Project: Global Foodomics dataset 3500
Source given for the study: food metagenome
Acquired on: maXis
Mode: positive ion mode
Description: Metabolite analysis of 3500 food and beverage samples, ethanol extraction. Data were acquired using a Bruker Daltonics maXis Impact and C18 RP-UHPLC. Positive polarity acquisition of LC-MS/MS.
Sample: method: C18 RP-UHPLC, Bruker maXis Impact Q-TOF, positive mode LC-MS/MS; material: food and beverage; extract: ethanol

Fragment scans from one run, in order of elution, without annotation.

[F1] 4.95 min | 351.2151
- (173.1003 55)
- (335.2705 71)
- (349.2001 124)
- (351.2140 999)

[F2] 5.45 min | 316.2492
- (81.0715 53)
- (85.0297 999)
- (86.0321 78)
- (105.0349 47)
- (121.1019 47)
- (131.0857 45)
- (144.1037 190)
- (149.0591 56)
- (155.1458 88)
- (159.0814 43)
- (257.1786 124)
- (316.2481 516)

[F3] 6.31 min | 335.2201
- (241.1126 441)
- (259.1250 999)
- (335.2159 500)

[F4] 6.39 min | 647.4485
- (335.2203 999)
- (336.2238 187)
- (337.2352 262)
- (338.2400 36)

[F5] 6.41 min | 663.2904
- (98.9844 32)
- (155.0108 244)
- (173.0225 37)
- (211.0373 31)
- (229.0475 62)
- (234.9786 47)
- (247.0601 28)
- (291.0013 22)
- (309.0131 25)
- (337.2743 999)
- (338.2773 222)
- (339.2790 30)
- (473.2699 24)

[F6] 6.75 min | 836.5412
- (146.9826 185)
- (337.2747 96)
- (338.2778 24)
- (359.2580 23)
- (483.2496 496)
- (484.2523 126)
- (542.3222 999)
- (543.3259 286)
- (544.3292 56)

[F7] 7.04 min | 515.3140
- (86.0974 34)
- (104.1080 298)
- (146.9821 174)
- (184.0738 43)
- (313.2746 211)
- (314.2764 27)
- (415.2223 29)
- (459.2490 999)
- (460.2528 133)
- (478.3314 41)

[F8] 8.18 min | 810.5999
- (86.0977 60)
- (125.0000 18)
- (146.9823 759)
- (147.9863 19)
- (164.9932 35)
- (184.0737 581)
- (265.2534 16)
- (467.2524 36)
- (469.2719 16)
- (605.5505 272)
- (606.5557 99)
- (607.5602 33)
- (627.5326 488)
- (628.5341 194)
- (629.5441 48)
- (631.4886 16)
- (751.5255 592)
- (752.5281 277)
- (753.5344 64)
- (755.4782 16)
- (810.5986 999)

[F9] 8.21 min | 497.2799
- (184.0721 21)
- (385.1579 17)
- (441.2177 239)
- (442.2222 101)
- (459.2271 18)
- (497.2784 999)

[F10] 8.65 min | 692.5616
- (184.0744 294)
- (268.2672 45)
- (269.2663 30)
- (282.2799 999)
- (283.2834 317)
- (284.2839 35)
- (296.2948 720)
- (297.3034 162)
- (300.2961 29)

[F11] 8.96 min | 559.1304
- (184.0764 29)
- (223.0641 133)
- (224.0632 78)
- (225.0470 170)
- (226.0455 39)
- (227.0403 81)
- (283.0505 21)
- (285.0128 28)
- (286.0105 37)
- (287.0081 74)
- (288.0097 25)
- (299.0631 76)
- (300.0622 76)
- (301.0597 107)
- (355.0686 56)
- (356.0681 54)
- (357.0691 181)
- (358.0735 55)
- (373.0981 39)
- (559.1317 999)

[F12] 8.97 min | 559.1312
- (223.0679 127)
- (224.0450 58)
- (224.0680 91)
- (225.0588 114)
- (226.0408 72)
- (227.0434 112)
- (266.9989 61)
- (283.0496 52)
- (287.0112 119)
- (299.0590 104)
- (301.0602 189)
- (302.0585 54)
- (355.0721 62)
- (356.0682 92)
- (357.0724 200)
- (358.0685 74)
- (559.1299 999)

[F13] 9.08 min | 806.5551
- (146.9823 216)
- (184.0738 999)
- (185.0760 51)
- (605.5497 93)
- (606.5540 22)
- (619.5689 32)
- (620.5646 25)
- (627.5338 114)
- (628.5347 32)
- (751.5219 108)
- (752.5260 42)
- (806.5551 73)

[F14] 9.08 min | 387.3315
- (125.0022 105)
- (184.0734 999)
- (185.0749 51)
- (222.2316 38)
- (236.2387 433)
- (237.2409 60)
- (250.2505 147)

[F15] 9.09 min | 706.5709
- (184.0735 592)
- (185.0766 44)
- (282.2790 243)
- (283.2819 46)
- (296.2961 999)
- (297.2975 264)
- (298.3053 30)
- (308.2954 51)
- (310.3099 248)
- (313.2761 72)
- (314.2737 38)
- (565.5528 75)
- (566.5665 42)

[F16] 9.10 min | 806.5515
- (86.0962 35)
- (146.9818 217)
- (184.0741 999)
- (185.0766 87)
- (605.5483 73)
- (606.5576 30)
- (619.5612 38)
- (620.5745 20)
- (627.5340 168)
- (628.5381 55)
- (751.5277 141)
- (752.5278 55)
- (806.5530 77)

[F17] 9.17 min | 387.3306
- (104.1057 48)
- (124.9992 129)
- (184.0735 999)
- (185.0769 62)
- (236.2382 428)
- (237.2461 79)
- (250.2546 189)
- (251.2604 43)
- (354.3772 51)

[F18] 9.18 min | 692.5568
- (184.0734 133)
- (268.2629 39)
- (282.2792 999)
- (283.2813 217)
- (296.2952 801)
- (297.2998 182)
- (298.3062 30)
- (689.4957 64)

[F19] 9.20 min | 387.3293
- (86.1008 57)
- (124.9990 76)
- (184.0739 999)
- (185.0795 96)
- (222.2156 51)
- (236.2367 477)
- (237.2396 145)
- (250.2517 178)
- (251.2603 86)

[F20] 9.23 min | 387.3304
- (86.0985 50)
- (125.0002 151)
- (184.0749 999)
- (185.0785 63)
- (222.2228 70)
- (236.2379 581)
- (237.2446 82)
- (250.2503 186)
- (251.2640 52)

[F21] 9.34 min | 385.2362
- (125.0004 91)
- (184.0737 999)
- (185.0754 55)
- (236.2387 413)
- (237.2484 65)
- (250.2520 148)

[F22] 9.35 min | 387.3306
- (82.0654 34)
- (86.0949 47)
- (125.0004 233)
- (184.0737 999)
- (185.0776 39)
- (222.2247 42)
- (236.2383 577)
- (237.2395 105)
- (250.2540 162)

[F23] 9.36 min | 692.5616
- (184.0742 128)
- (268.2664 74)
- (282.2796 999)
- (283.2833 255)
- (284.2892 41)
- (296.2957 576)
- (297.2980 141)
- (689.4835 67)
- (690.4969 30)

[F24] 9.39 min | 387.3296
- (86.0964 47)
- (125.0012 175)
- (184.0736 999)
- (185.0766 58)
- (236.2377 583)
- (237.2422 188)
- (250.2534 131)

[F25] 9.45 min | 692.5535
- (184.0748 119)
- (268.2625 51)
- (282.2798 999)
- (283.2839 167)
- (284.2845 29)
- (296.2943 644)
- (297.2947 74)
- (690.5227 32)

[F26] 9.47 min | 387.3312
- (86.0952 29)
- (98.9843 34)
- (125.0005 146)
- (184.0740 999)
- (185.0774 68)
- (222.2245 55)
- (236.2385 479)
- (237.2418 89)
- (250.2538 66)
- (354.3744 29)

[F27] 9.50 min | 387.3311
- (86.0986 154)
- (125.0005 175)
- (184.0733 999)
- (185.0768 41)
- (222.2220 62)
- (236.2370 593)
- (237.2414 74)
- (250.2547 102)

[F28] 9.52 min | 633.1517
- (167.0569 28)
- (223.0636 81)
- (224.0666 44)
- (225.0603 95)
- (226.0521 33)
- (227.0435 34)
- (285.0098 63)
- (286.0127 34)
- (287.0085 55)
- (299.0624 91)
- (300.0627 67)
- (301.0618 86)
- (355.0699 81)
- (356.0732 106)
- (357.0684 239)
- (358.0746 40)
- (359.0275 28)
- (361.0269 38)
- (371.1004 34)
- (373.0992 69)
- (431.0869 28)
- (633.1501 999)

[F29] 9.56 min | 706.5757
- (184.0751 129)
- (282.2809 289)
- (283.2823 72)
- (296.2952 999)
- (297.2977 260)
- (298.3033 29)
- (310.3109 665)
- (311.3137 163)
- (313.2729 49)
- (565.5536 48)
- (703.4644 20)

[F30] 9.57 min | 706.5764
- (184.0745 159)
- (282.2805 421)
- (283.2836 77)
- (296.2957 999)
- (297.2979 208)
- (310.3109 632)
- (311.3141 142)
- (312.3134 30)
- (313.2740 45)
- (385.3258 31)
- (565.5477 33)
- (566.5766 28)
- (667.6063 31)

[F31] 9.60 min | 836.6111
- (146.9822 134)
- (184.0739 999)
- (185.0764 51)
- (631.5656 42)
- (651.5320 40)
- (652.5372 24)
- (653.5485 79)
- (654.5487 36)
- (777.5408 97)
- (778.5453 47)
- (836.6147 156)

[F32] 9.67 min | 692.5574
- (184.0740 185)
- (268.2684 59)
- (282.2790 999)
- (283.2855 176)
- (296.2571 61)
- (296.2960 685)
- (297.3001 154)

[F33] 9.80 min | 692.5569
- (184.0712 219)
- (268.2639 55)
- (282.2791 999)
- (283.2827 215)
- (296.2404 50)
- (296.2955 546)
- (297.3003 180)
- (689.5187 76)

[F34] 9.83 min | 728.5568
- (125.0011 47)
- (184.0743 999)
- (185.0765 23)
- (310.3123 54)
- (337.2725 79)
- (339.2883 103)
- (340.2978 39)
- (419.2510 255)
- (420.2617 43)
- (433.2668 207)
- (434.2742 47)
- (447.2861 174)
- (448.2875 29)
- (589.5576 34)
- (591.5688 43)
- (592.5771 27)
- (728.5656 91)

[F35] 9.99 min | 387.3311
- (86.0979 48)
- (109.1016 26)
- (125.0027 115)
- (184.0736 999)
- (186.0791 29)
- (222.2232 44)
- (236.2373 366)
- (237.2425 84)
- (250.2547 74)
- (251.2559 31)
- (354.3710 28)
- (385.3019 30)

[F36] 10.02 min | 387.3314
- (86.0967 31)
- (96.0831 38)
- (125.0006 141)
- (184.0737 999)
- (185.0763 77)
- (186.0814 30)
- (222.2234 103)
- (236.2366 608)
- (237.2402 93)
- (250.2550 118)
- (264.1875 28)
- (354.3724 38)
- (385.2943 66)

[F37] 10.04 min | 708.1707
- (184.0733 63)
- (223.0659 23)
- (225.0639 33)
- (282.2801 876)
- (283.2849 167)
- (285.0084 25)
- (296.2951 977)
- (297.2986 221)
- (298.3047 26)
- (299.0682 30)
- (301.0606 29)
- (310.3124 999)
- (311.3148 156)
- (356.0710 30)
- (357.0714 57)
- (358.0706 28)
- (359.0287 24)
- (359.0651 23)
- (361.0317 46)
- (362.0228 29)
- (565.5576 29)
- (708.1721 387)

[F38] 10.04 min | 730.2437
- (184.0741 999)
- (185.0765 34)
- (306.2834 22)
- (308.2944 33)
- (310.3087 118)
- (337.2748 78)
- (338.2808 29)
- (339.2909 80)
- (340.2924 25)
- (419.2541 242)
- (420.2584 76)
- (433.2683 208)
- (434.2705 50)
- (447.2850 218)
- (448.2910 65)
- (587.5397 23)
- (591.5720 69)
- (592.5659 26)
- (727.4725 79)
- (727.9741 82)
- (728.4655 37)
- (728.5584 119)

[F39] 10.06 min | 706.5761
- (184.0742 120)
- (282.2807 999)
- (283.2854 179)
- (284.2849 25)
- (296.2952 955)
- (297.2996 197)
- (298.3040 25)
- (310.3111 976)
- (311.3143 247)
- (312.3203 34)
- (313.2768 27)
- (356.0699 22)

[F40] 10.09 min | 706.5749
- (184.0737 82)
- (282.2796 942)
- (283.2826 191)
- (284.2855 20)
- (296.2958 938)
- (297.2991 209)
- (298.3003 21)
- (310.3111 999)
- (311.3154 210)

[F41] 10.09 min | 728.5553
- (184.0749 999)
- (306.2813 44)
- (307.2947 44)
- (308.2984 36)
- (310.3099 153)
- (337.2742 291)
- (338.2787 53)
- (339.2864 250)
- (340.2950 36)
- (392.2877 36)
- (419.2568 462)
- (420.2556 74)
- (433.2693 439)
- (434.2758 69)
- (447.2874 439)
- (448.2858 80)
- (587.5356 74)
- (589.5589 49)
- (591.5758 104)
- (728.5531 224)

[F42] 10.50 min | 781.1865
- (167.0552 66)
- (184.0742 633)
- (223.0645 159)
- (225.0604 91)
- (285.0092 114)
- (299.0619 233)
- (300.0646 166)
- (301.0613 109)
- (355.0691 366)
- (356.0722 259)
- (357.0683 313)
- (358.0706 86)
- (359.0285 141)
- (360.0298 141)
- (361.0260 141)
- (371.1038 106)
- (372.1016 82)
- (373.0952 109)
- (429.0912 68)
- (430.0898 73)
- (431.0806 75)
- (781.1865 999)

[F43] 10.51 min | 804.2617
- (146.9841 56)
- (184.0735 999)
- (185.0774 156)
- (308.2925 25)
- (341.3001 20)
- (355.0794 24)
- (619.5677 54)
- (627.5348 29)
- (659.5952 225)
- (660.6046 148)
- (661.6063 52)
- (800.6226 25)
- (801.6193 20)
- (802.5335 21)
- (802.6190 50)

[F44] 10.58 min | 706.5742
- (184.0742 36)
- (282.2793 999)
- (283.2816 232)
- (284.2830 22)
- (296.2964 519)
- (297.2999 145)
- (310.3107 579)
- (311.3131 137)

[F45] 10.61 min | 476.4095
- (123.1179 45)
- (137.0620 44)
- (151.0757 257)
- (161.0620 46)
- (165.0569 149)
- (165.0920 80)
- (167.0706 999)
- (168.0771 54)
- (177.0922 52)
- (179.0699 123)
- (179.1083 73)
- (189.0900 69)
- (193.0883 182)
- (195.1048 53)
- (207.1017 172)
- (217.1223 56)
- (221.1182 50)
- (235.1338 81)
- (413.3382 61)
- (431.3548 552)
- (432.3591 177)
- (473.3531 139)

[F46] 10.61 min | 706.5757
- (184.0720 30)
- (282.2799 999)
- (283.2837 162)
- (296.2949 583)
- (297.2982 105)
- (310.3106 551)
- (311.3138 155)
- (312.3195 35)

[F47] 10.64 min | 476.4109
- (151.0761 312)
- (165.0566 200)
- (165.0925 157)
- (167.0712 999)
- (168.0765 140)
- (177.0898 81)
- (179.0715 155)
- (179.1076 65)
- (191.1100 72)
- (193.0864 183)
- (203.1064 131)
- (207.1039 219)
- (217.1251 94)
- (221.1204 128)
- (249.1521 57)
- (291.1922 55)
- (305.2115 70)
- (319.2242 62)
- (413.3433 121)
- (431.3486 649)
- (432.3565 160)
- (473.3496 108)

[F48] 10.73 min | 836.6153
- (86.0972 29)
- (125.0023 26)
- (146.9819 134)
- (184.0737 999)
- (185.0788 45)
- (255.8812 21)
- (653.5466 88)
- (654.5492 46)
- (777.5393 107)
- (778.5428 31)
- (836.6116 187)

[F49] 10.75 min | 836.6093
- (86.0974 34)
- (146.9833 115)
- (184.0737 999)
- (523.4655 24)
- (631.5638 42)
- (632.5826 25)
- (651.5333 23)
- (653.5451 78)
- (654.5503 62)
- (777.5409 130)
- (778.5486 73)
- (779.5533 29)
- (836.6183 199)

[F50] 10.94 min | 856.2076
- (184.0735 69)
- (223.0629 112)
- (285.0119 74)
- (287.0063 73)
- (299.0614 159)
- (300.0692 60)
- (301.0611 105)
- (355.0724 318)
- (356.0719 278)
- (357.0670 314)
- (358.0678 148)
- (359.0284 93)
- (359.0668 107)
- (360.0280 92)
- (361.0287 90)
- (371.1027 90)
- (372.1007 87)
- (373.1018 121)
- (429.0911 82)
- (431.0896 108)
- (432.0905 86)
- (856.2057 999)

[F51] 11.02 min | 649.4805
- (468.3610 186)
- (469.3690 55)
- (649.4814 999)

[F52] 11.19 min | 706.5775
- (282.2799 999)
- (283.2801 196)
- (296.2956 337)
- (297.3024 111)
- (310.3105 628)
- (311.3136 161)
- (495.2661 62)
- (607.3926 44)

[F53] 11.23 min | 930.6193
- (305.9839 32)
- (533.3257 45)
- (649.4129 45)
- (707.4376 31)
- (765.5052 39)
- (823.5360 29)
- (869.7090 42)
- (870.7405 31)
- (871.7490 73)
- (881.5908 31)
- (928.1517 44)
- (928.7090 29)
- (930.6157 999)

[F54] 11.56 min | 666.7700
- (510.3337 46)
- (533.3285 52)
- (591.3684 55)
- (651.4365 93)
- (651.7640 71)
- (666.7709 999)

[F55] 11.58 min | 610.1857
- (91.0599 64)
- (147.0670 87)
- (149.0438 129)
- (150.0443 72)
- (167.0575 183)
- (221.0838 78)
- (239.0952 482)
- (241.0942 135)
- (266.9973 75)
- (281.0492 180)
- (285.0119 343)
- (286.0096 114)
- (287.0024 83)
- (299.0639 507)
- (300.0620 131)
- (355.0694 999)
- (356.0727 379)
- (357.0671 238)
- (400.9827 93)
- (415.0280 84)
- (418.9993 115)
- (419.9896 85)

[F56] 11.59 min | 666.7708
- (423.2675 68)
- (475.2922 63)
- (510.8226 67)
- (652.4479 57)
- (666.7692 999)

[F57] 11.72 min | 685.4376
- (685.3215 20)
- (685.4355 999)

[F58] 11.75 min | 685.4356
- (685.4362 999)

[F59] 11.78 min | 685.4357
- (685.4358 999)

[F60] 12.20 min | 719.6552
- (719.4815 32)
- (719.6509 999)
- (719.8324 35)

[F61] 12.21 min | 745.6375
- (184.0726 67)
- (439.3827 43)
- (451.2554 44)
- (461.3585 45)
- (467.4068 86)
- (489.3916 58)
- (551.4924 42)
- (573.4833 43)
- (745.6317 999)

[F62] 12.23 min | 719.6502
- (423.2612 42)
- (452.2837 53)
- (719.6506 999)

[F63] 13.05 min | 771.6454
- (184.0742 181)
- (185.0781 35)
- (465.3948 24)
- (467.4084 85)
- (468.4024 47)
- (489.3936 54)
- (490.3901 27)
- (493.4259 60)
- (494.4343 41)
- (577.5220 44)
- (599.5016 33)
- (771.6465 999)
